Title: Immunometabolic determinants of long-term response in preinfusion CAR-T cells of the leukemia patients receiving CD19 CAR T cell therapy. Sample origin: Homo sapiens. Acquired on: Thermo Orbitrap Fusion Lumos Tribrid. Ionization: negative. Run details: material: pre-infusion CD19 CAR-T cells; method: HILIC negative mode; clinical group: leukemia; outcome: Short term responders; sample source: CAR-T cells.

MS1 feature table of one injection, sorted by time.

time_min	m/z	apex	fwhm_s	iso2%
0.08	168.0302	4.3e4	53	-
0.08	170.0458	4.0e4	38	-
0.08	258.9207	3.9e4	24	-
0.08	149.0609	3.8e4	24	-
0.08	317.8901	3.6e4	12	-
0.08	251.1482	3.0e4	3	-
0.09	120.0568	8.7e4	38	-
0.09	118.0299	7.7e4	4	-
0.09	156.0052	4.8e4	51	-
0.09	144.0454	4.2e4	38	-
0.09	284.8633	4.2e4	19	-
0.09	336.8985	4.1e4	18	-
0.09	116.0098	4.0e4	7	-
0.09	110.0361	3.6e4	22	-
0.09	163.0400	3.4e4	20	-
0.09	137.0275	3.0e4	37	-
0.10	202.0612	3.1e5	6	-
0.10	310.9020	1.2e5	35	-
0.10	311.9746	8.5e4	11	-
0.10	316.9820	8.2e4	20	-
0.10	257.9605	8.1e4	19	-
0.10	243.9167	6.2e4	11	-
0.10	258.9577	6.1e4	28	-
0.10	74.0247	4.4e4	41	-
0.10	116.0434	4.2e4	24	-
0.10	127.9990	3.3e4	26	-
0.10	278.9871	3.0e4	52	-
0.11	233.9242	1.5e5	47	-
0.11	202.0549	1.4e5	3	-
0.11	201.6843	1.2e5	11	-
0.11	113.9943	1.1e5	5	-
0.11	287.9790	1.0e5	39	-
0.11	143.0353	8.5e4	76	-
0.11	139.0400	4.4e4	45	-
0.11	138.9875	4.3e4	35	-
0.11	199.0362	4.1e4	34	-
0.11	150.1012	3.8e4	24	-
0.11	140.9860	3.1e4	7	-
0.11	162.0198	3.0e4	38	-
0.11	124.0040	1.3e5	22	-
0.11	123.0088	7.5e4	34	-
0.11	156.0014	6.9e4	53	-
0.11	334.9385	6.6e4	19	-
0.11	140.0353	5.5e4	40	-
0.11	202.1164	4.7e4	5	-
0.11	293.8909	4.1e4	34	-
0.11	83.0502	3.9e4	48	-
0.12	103.0149	2.6e5	13	-
0.12	135.0452	2.1e5	17	-
0.12	109.9997	1.3e5	11	-
0.12	166.0509	6.5e4	41	-
0.12	126.0310	3.5e4	21	-
0.12	180.0419	3.1e4	22	-
0.13	113.9943	1.1e5	3	-
0.13	161.0105	7.5e4	37	-
0.13	163.0035	3.1e4	25	-
0.14	93.0094	3.4e5	4	-
0.14	129.0306	1.5e5	53	-
0.14	122.0329	1.3e5	33	-
0.14	158.9465	1.3e5	9	-
0.14	103.0401	1.1e5	75	-
0.14	272.8831	1.0e5	4	-
0.14	149.0244	9.9e4	38	-
0.14	115.0149	9.8e4	29	-
0.14	158.9442	7.5e4	8	-
0.14	123.0200	6.5e4	53	-
0.14	202.0377	5.0e4	4	-
0.14	125.0357	4.9e4	25	-
0.14	142.0509	4.7e4	38	-
0.14	155.0350	3.5e4	18	-
0.14	198.9908	3.3e4	49	-
0.14	155.8658	3.1e4	3	-
0.14	116.9365	3.0e4	4	-
0.15	95.0251	3.0e5	8	-
0.15	409.1084	5.1e4	3	-
0.15	276.9313	3.8e4	24	-
0.15	130.0591	3.2e4	51	-
0.16	99.0088	2.4e5	35	-
0.16	208.9345	5.3e4	20	-
0.16	202.0332	4.4e4	4	-
0.17	115.9494	3.3e4	19	-
0.17	80.0016	3.0e4	12	-
0.18	314.9279	6.2e4	38	-
0.18	293.0028	3.7e4	16	-
0.18	294.8882	3.1e4	19	-
0.19	179.0381	2.9e5	53	-
0.19	117.0557	1.2e5	40	-
0.19	234.9758	8.3e4	24	-
0.19	202.4723	6.9e4	15	-
0.19	291.9886	6.0e4	21	-
0.19	125.0244	5.0e4	21	-
0.19	102.0278	4.2e4	28	-
0.19	173.0041	5.6e4	44	-
0.19	198.9546	5.3e4	47	-
0.19	105.0379	4.4e4	30	-
0.19	116.0093	3.8e4	3	-
0.19	144.0748	3.6e4	32	-
0.19	92.9281	3.2e4	37	-
0.20	158.9485	8.5e4	5	-
0.20	86.0077	7.9e4	39	-
